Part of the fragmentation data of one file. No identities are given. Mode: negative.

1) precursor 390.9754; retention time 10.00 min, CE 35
364.995 100
365.998 10
322.976 1

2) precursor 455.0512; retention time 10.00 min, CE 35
409.045 100
410.048 15
386.893 6
386.918 4
318.907 3
409.948 1
386.856 1

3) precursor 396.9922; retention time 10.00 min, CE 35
371.012 100
372.015 10
353.002 7

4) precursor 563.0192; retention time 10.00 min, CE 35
396.991 100
397.995 14
543.011 5
414.955 3
544.014 1

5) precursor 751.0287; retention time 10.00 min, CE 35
584.999 100
586.002 16
585.936 3

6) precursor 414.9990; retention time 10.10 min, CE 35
368.992 100
370.965 18
369.996 12
247.942 7
248.943 4
397.070 3
371.968 3
388.985 2
387.989 1

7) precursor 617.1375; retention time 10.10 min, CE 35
375.010 100
353.027 86
451.109 54
572.948 41
573.951 9
376.013 8
354.031 7
452.113 7
590.960 7
429.128 6
390.975 4
528.958 4
451.065 3

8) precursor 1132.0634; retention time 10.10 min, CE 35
1108.550 100
1108.049 83
1114.548 73
1117.556 61
1117.054 56
1114.049 56
1109.051 54
1091.556 52
1115.048 47
1100.057 45
1091.054 44
1100.560 40
1118.057 33
1092.057 28

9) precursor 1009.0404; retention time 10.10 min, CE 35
972.522 100
972.021 80
987.527 70
987.026 70
994.034 56
973.023 54
994.535 53
988.028 30
995.036 18
978.522 9
978.020 9
973.525 9
957.517 6
979.026 4

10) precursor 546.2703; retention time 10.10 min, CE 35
510.293 100
511.297 16
456.850 6
478.865 2
501.122 1

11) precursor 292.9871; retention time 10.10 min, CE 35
157.012 100
89.025 17
264.931 15
246.921 13
224.999 11
247.894 9
224.986 6
224.938 6
224.882 6
224.965 4
112.985 3
203.904 3
248.898 3
158.014 3

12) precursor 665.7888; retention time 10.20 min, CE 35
656.781 100
590.755 98
591.256 61
647.776 39
657.283 35
648.276 30
533.242 28
533.743 17
591.758 15
608.273 13
542.247 9
648.776 8
599.268 7
542.749 7

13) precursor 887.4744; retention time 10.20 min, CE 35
857.462 100
870.447 80
858.465 31
800.441 29
587.305 28
845.451 26
871.449 22
840.436 16
869.463 15
470.262 14
548.283 11
801.444 9
782.429 8
440.251 7

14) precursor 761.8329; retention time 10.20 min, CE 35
752.826 100
630.276 70
753.327 57
630.777 44
743.820 24
744.321 20
631.278 16
744.821 8
753.827 7
639.284 6
694.304 6
244.094 6
647.793 4
226.083 3

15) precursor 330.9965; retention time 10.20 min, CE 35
263.008 100
218.982 9
302.844 5
264.012 4
286.916 3
263.103 3
234.933 3
194.924 2
237.009 2
262.895 1
271.063 1
304.859 1
284.894 1
148.919 1

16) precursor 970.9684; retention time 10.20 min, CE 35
804.938 100
805.942 16
803.936 4

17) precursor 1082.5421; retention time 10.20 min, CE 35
1025.027 100
1025.527 100
1068.033 54
1050.539 50
1051.039 49
1026.026 49
1067.533 45
1010.521 34
1016.019 31
1010.023 26
1068.533 24
1051.541 24
1065.029 24
1016.520 23

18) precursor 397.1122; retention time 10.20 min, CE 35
249.062 100
271.044 100
353.122 76
337.090 50
197.007 33
379.101 28
154.997 25
167.033 20
328.904 18
221.080 13
151.002 13
263.090 11
149.023 11
127.041 10

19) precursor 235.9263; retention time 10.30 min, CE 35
145.931 100
101.941 37
166.924 2
190.852 1
191.918 1
146.932 1

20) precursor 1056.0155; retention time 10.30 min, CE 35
1026.504 100
1026.003 90
1041.008 54
1041.509 50
1027.004 49
1032.503 45
1032.002 41
1033.004 22
1042.010 21
957.479 21
1017.497 14
958.481 10
1016.997 9
1017.997 8

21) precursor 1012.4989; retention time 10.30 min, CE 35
982.987 100
982.486 95
997.491 74
997.992 60
983.486 44
988.987 39
988.486 36
998.493 22
870.446 16
989.487 12
973.980 6
871.446 5
750.365 5
983.988 4

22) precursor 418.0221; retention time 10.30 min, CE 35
230.012 100
165.019 41
231.016 5
251.995 4
150.056 4
121.029 3
166.022 2
381.962 1

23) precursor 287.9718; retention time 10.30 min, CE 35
230.013 100
251.995 21
231.016 7
174.956 6
218.982 5
243.965 2
234.885 2
220.871 2

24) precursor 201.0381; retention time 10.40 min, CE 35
89.024 100
172.886 4
110.970 4
156.959 3
90.028 2
157.967 2
129.017 2
183.102 2
139.112 1
157.087 1
128.900 1

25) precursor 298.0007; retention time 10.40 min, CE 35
251.995 100
230.013 75
252.998 6
231.016 5
280.167 3
254.187 2
279.232 1
253.253 1
230.956 1
253.911 1
253.837 1

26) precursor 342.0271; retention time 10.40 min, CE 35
230.013 100
251.995 38
231.016 6
274.885 3
252.998 2
323.855 2
274.903 2
274.925 2
252.829 1

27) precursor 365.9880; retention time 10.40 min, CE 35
251.995 100
230.013 69
319.982 32
297.901 12
174.956 11
285.957 8
252.998 6
298.001 5
231.016 5
294.876 4
152.917 2
319.909 2
297.940 1
349.138 1

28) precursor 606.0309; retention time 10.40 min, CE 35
440.003 100
396.991 53
353.027 49
581.002 19
418.021 13
441.006 11
354.031 5
561.913 4
230.013 3
371.012 3
419.023 2
578.979 1
562.915 1

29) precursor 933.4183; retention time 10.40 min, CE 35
915.405 100
916.406 20
898.379 14
885.394 7
897.394 5
899.381 3
818.389 3
810.363 2
886.399 2
868.371 2
681.320 1
828.372 1
651.310 1
880.368 1

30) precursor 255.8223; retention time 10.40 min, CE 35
219.845 100
220.845 5
186.929 4
210.949 2
217.850 2
208.970 2
126.905 1

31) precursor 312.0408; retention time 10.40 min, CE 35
143.017 100
191.020 55
99.027 53
193.036 13
242.943 10
243.947 9
120.012 8
174.956 6
294.883 6
203.014 6
293.212 5
244.888 4
244.998 4
266.852 4

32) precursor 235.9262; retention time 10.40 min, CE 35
145.930 100
101.941 35
192.959 6
167.023 3
162.893 3
165.019 2
146.932 2

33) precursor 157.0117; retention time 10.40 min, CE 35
89.024 100
129.004 2
90.027 2
113.060 1

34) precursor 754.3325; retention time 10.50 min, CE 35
732.318 100
732.820 66
723.313 53
723.814 45
745.326 38
710.305 22
733.321 21
710.807 18
736.320 17
724.315 16
736.821 16
745.827 15
701.299 13
701.801 12

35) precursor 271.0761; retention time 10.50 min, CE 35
225.088 100
237.088 41
226.091 8
225.222 4
143.046 4
238.091 4
175.088 2
253.217 1
187.001 1
193.098 1
227.928 1

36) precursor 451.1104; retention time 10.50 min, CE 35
241.119 100
383.957 22
431.103 21
197.129 12
263.101 8
242.123 7
303.094 6
165.019 5
433.100 5
432.106 3
285.083 3
390.975 2
152.995 2
406.044 2

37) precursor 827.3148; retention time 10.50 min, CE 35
809.302 100
763.314 20
810.305 20
745.304 18
680.260 16
791.291 12
746.309 5
764.317 5
404.182 4
681.263 4
792.294 3
616.262 3
727.293 2
661.099 2

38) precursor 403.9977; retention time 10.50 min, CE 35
357.991 100
313.965 18
376.155 9
358.995 9
336.855 4
337.013 3
230.013 2
287.971 2
314.968 1
385.991 1
323.924 1
359.965 1
342.899 1
254.834 1

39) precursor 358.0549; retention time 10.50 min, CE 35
160.040 100
182.022 95
340.043 78
298.033 44
296.054 23
197.006 13
231.967 12
200.033 12
278.043 9
341.047 9
279.098 9
340.188 7
183.025 7
242.043 7

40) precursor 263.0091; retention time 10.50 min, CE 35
235.013 100
217.003 43
172.977 38
190.987 25
232.998 8
214.987 8
145.062 7
218.920 5
166.898 4
236.017 4
245.092 3
218.869 3
126.905 2
234.914 2

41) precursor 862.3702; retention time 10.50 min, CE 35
840.355 100
840.857 69
831.350 54
831.851 42
818.342 24
841.358 22
818.844 18
844.357 15
844.857 15
832.352 15
809.337 12
809.838 10
822.345 9
816.339 9

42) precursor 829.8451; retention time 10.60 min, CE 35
807.830 100
808.331 65
798.825 56
799.326 42
785.817 29
786.319 21
808.832 21
776.812 18
811.833 17
777.313 15
799.826 15
820.838 14
812.333 13
790.320 10

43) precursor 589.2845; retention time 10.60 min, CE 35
571.272 100
554.246 24
572.276 17
555.249 6
520.931 6
474.256 2
452.932 2
541.260 2

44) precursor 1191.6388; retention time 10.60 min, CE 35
1161.625 100
1036.567 80
1173.625 59
666.382 36
636.372 32
1162.628 25
1155.615 23
1006.556 20
1037.569 18
1143.615 17
1174.626 15
925.535 11
1156.614 6
795.424 6

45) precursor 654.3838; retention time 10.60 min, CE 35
357.215 100
527.319 69
467.251 53
339.204 49
297.146 42
637.356 35
509.308 14
528.323 13
466.267 12
358.218 10
636.372 10
526.335 9
638.359 8
468.254 7

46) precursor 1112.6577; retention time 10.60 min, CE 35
984.609 100
814.504 84
1094.645 56
754.435 49
924.540 48
644.398 35
697.425 31
985.610 30
815.505 22
807.462 20
1095.650 19
637.356 18
527.321 17
584.330 14

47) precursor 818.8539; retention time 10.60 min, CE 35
796.840 100
787.834 71
797.341 68
788.335 54
774.826 27
800.842 26
797.842 22
801.342 22
765.821 19
788.836 19
775.328 19
778.829 17
766.322 15
779.329 14

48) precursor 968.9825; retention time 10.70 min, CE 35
938.970 100
939.471 98
953.975 83
954.476 56
939.972 41
944.970 38
945.470 36
954.977 21
783.414 16
945.970 16
784.418 7
882.450 6
896.955 5
750.364 5

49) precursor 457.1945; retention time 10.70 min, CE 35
241.119 100
438.198 36
439.182 36
409.173 21
389.157 17
427.182 16
197.057 10
277.143 9
310.140 7
396.992 7
215.067 7
242.123 7
326.100 6
152.995 5

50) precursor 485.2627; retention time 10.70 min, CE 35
357.214 100
297.146 44
467.251 39
339.204 24
438.909 17
358.218 14
417.828 11
187.110 11
468.254 7
298.150 5
416.845 5
340.208 4
416.892 3
412.864 3

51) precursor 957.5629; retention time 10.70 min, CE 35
911.556 100
912.558 28

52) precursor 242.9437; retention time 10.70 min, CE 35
174.956 100
175.959 3

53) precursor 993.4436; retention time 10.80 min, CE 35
949.415 100
963.432 41
950.418 28
975.431 21
976.419 19
919.405 16
964.434 12
931.406 10
932.394 7
920.407 5
945.423 4
784.338 4
946.413 2
901.395 2

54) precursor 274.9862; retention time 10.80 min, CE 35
228.980 100
230.996 82
187.006 63
229.984 7
229.874 7
231.999 6
188.009 4
220.929 4
206.898 3
207.931 2
144.923 2
175.006 1

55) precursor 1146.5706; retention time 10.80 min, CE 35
1089.056 100
1089.556 97
1080.547 66
1090.057 52
1081.046 52
1115.068 51
1129.053 51
1114.566 50
1123.054 46
1129.552 46
1131.562 43
1132.063 42
1123.554 41
1080.050 38

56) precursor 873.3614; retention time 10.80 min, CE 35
851.346 100
851.847 67
842.341 41
842.841 32
829.333 32
829.834 24
852.348 20
820.328 13
843.342 11
820.829 11
855.349 10
855.848 9
838.318 7
833.336 6

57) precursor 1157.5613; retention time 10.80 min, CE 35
1100.047 100
1100.547 93
1143.054 85
1142.553 80
1134.045 66
1134.544 62
1085.544 55
1085.043 51
1091.538 50
1126.059 48
1125.556 48
1101.047 46
1143.554 46
1140.043 38

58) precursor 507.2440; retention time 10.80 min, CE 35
235.070 100
405.176 69
297.146 32
319.128 29
379.196 18
362.170 13
357.214 10
406.179 9
187.109 7
236.074 6
489.233 6
445.243 4
463.254 4
298.149 3

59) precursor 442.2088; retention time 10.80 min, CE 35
151.076 100
424.197 73
373.900 27
306.919 24
329.960 20
311.949 19
382.187 18
375.023 16
374.961 13
395.910 9
397.006 9
305.918 9
425.202 9
157.014 8

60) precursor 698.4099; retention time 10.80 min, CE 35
357.215 100
527.320 90
467.251 56
510.293 48
637.356 44
297.146 40
339.204 40
680.398 20
570.362 18
528.323 15
509.309 12
358.218 10
638.359 8
468.254 7

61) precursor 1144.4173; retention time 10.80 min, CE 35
853.319 100
854.323 15
1100.425 4
1126.403 4

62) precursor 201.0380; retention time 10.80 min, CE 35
89.024 100
172.098 37
128.108 6
104.035 5
74.024 4
183.102 3
110.970 2
141.055 2
90.027 2
139.113 2
140.108 1
158.118 1

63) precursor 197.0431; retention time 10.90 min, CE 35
129.056 100
130.059 5
135.902 1

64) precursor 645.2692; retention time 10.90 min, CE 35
311.140 100
312.144 12

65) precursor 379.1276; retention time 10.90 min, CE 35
311.140 100
312.143 15

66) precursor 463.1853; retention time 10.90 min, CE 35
311.140 100
312.144 14
316.096 7
333.122 5
395.092 3

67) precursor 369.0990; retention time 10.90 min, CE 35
311.140 100
312.143 15

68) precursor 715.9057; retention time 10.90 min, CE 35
700.898 100
701.400 70
701.901 20
706.898 11
707.400 6
691.893 4
666.381 3
502.775 3
503.276 2
636.374 2
692.393 2
517.780 1

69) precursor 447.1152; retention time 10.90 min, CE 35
379.127 100
353.128 19
380.131 16
333.122 14
356.906 8
401.110 7
311.140 5
401.031 3
402.025 3
354.132 3
334.125 2
400.028 2
316.095 1
402.112 1

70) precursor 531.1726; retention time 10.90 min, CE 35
463.184 100
464.188 19
463.081 11
401.035 6
379.128 4
311.140 3
440.884 2
462.975 2
464.084 2

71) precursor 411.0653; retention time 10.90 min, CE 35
367.075 100
383.069 57
375.044 17
368.078 16
384.073 13
343.071 12
349.065 7
287.013 5
365.059 5
393.054 5
376.049 5
366.065 3
394.061 2
344.075 2

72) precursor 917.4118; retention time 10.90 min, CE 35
895.397 100
895.899 76
886.392 64
886.893 56
896.400 30
873.384 27
873.885 25
887.394 23
899.400 22
899.900 21
864.380 19
864.880 18
877.887 15
877.387 14

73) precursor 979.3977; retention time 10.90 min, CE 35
645.269 100
646.272 23
311.141 8

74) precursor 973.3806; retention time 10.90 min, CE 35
661.233 100
644.207 25
662.237 23
645.210 6
627.181 6
311.140 3
569.170 2
628.184 2
514.164 1
497.139 1

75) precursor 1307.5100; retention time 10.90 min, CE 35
973.380 100
995.362 58
974.383 37
996.364 22
683.216 4
661.233 4

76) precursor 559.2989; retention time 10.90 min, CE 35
485.261 100
467.251 26
486.265 16
357.214 8
339.204 4
468.254 4
297.146 4
523.208 2
541.287 2

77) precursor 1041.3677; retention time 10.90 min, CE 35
995.362 100
996.365 42
973.380 40
974.383 16
707.239 5
646.271 2

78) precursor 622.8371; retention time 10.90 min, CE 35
369.214 100
613.830 34
557.288 32
238.120 19
614.333 18
577.107 17
370.217 17
557.790 16
255.146 13
591.834 12
249.135 9
195.113 8
535.293 7
488.262 7

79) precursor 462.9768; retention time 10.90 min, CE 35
327.001 100
394.989 95
242.944 18
259.014 17
174.957 13
395.992 8
372.872 8
375.021 7
394.890 6
328.004 6
416.970 5
274.880 5
242.073 4
326.925 4

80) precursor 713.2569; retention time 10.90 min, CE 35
645.268 100
646.271 26
401.036 4
311.140 3
677.200 3
676.197 3
667.040 3
379.127 2
494.115 2

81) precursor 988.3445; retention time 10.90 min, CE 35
676.198 100
677.202 31
675.205 1

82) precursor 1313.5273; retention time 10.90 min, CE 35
645.268 100
646.272 23
979.396 5
1221.305 3
1001.364 2
1267.305 2
1268.320 2

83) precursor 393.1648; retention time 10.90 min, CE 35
241.120 100
263.101 31
325.072 20
324.985 9
242.123 8
197.129 3
324.885 3
349.009 3
326.075 3
264.104 2
281.100 2
324.864 1
217.048 1
259.013 1

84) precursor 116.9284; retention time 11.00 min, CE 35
71.050 100
74.024 17
73.029 10
87.045 8
98.024 5
59.013 4
88.040 3

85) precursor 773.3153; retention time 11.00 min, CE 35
709.315 100
710.318 23
369.178 17
755.302 10
642.219 8
682.292 5
758.289 5
578.220 3
238.083 3
756.297 2
691.305 1

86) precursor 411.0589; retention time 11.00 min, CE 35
343.071 100
344.074 13
259.013 9
364.945 8
367.074 5
281.087 3
274.985 3
383.070 3
299.092 1
323.171 1
342.973 1
317.072 1

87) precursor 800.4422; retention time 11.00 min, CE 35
783.414 100
758.419 32
383.230 29
766.388 27
784.416 26
530.284 17
686.400 10
767.391 8
759.421 8
539.330 7
791.850 4
512.272 3
741.394 3
513.256 3

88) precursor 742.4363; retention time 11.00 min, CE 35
571.346 100
681.382 30
572.349 19
614.388 16
511.277 14
297.146 11
401.241 11
724.424 9
682.384 7
553.334 6
383.230 5
554.320 4
510.293 4
615.390 4

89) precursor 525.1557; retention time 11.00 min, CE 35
479.149 100
395.092 21
480.152 18
508.022 5
396.095 3
456.958 3
388.972 3
480.186 3

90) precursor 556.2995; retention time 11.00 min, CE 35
428.251 100
538.287 47
528.304 28
297.146 26
410.241 19
510.254 19
368.182 18
429.254 16
240.135 11
539.291 10
258.146 9
469.107 8
489.001 7
382.246 7

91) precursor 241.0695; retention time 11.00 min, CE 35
129.056 100
197.079 27
89.024 10
169.048 7
130.059 5
172.940 5
129.017 4
127.001 2
198.082 2
196.911 1
222.124 1
197.118 1
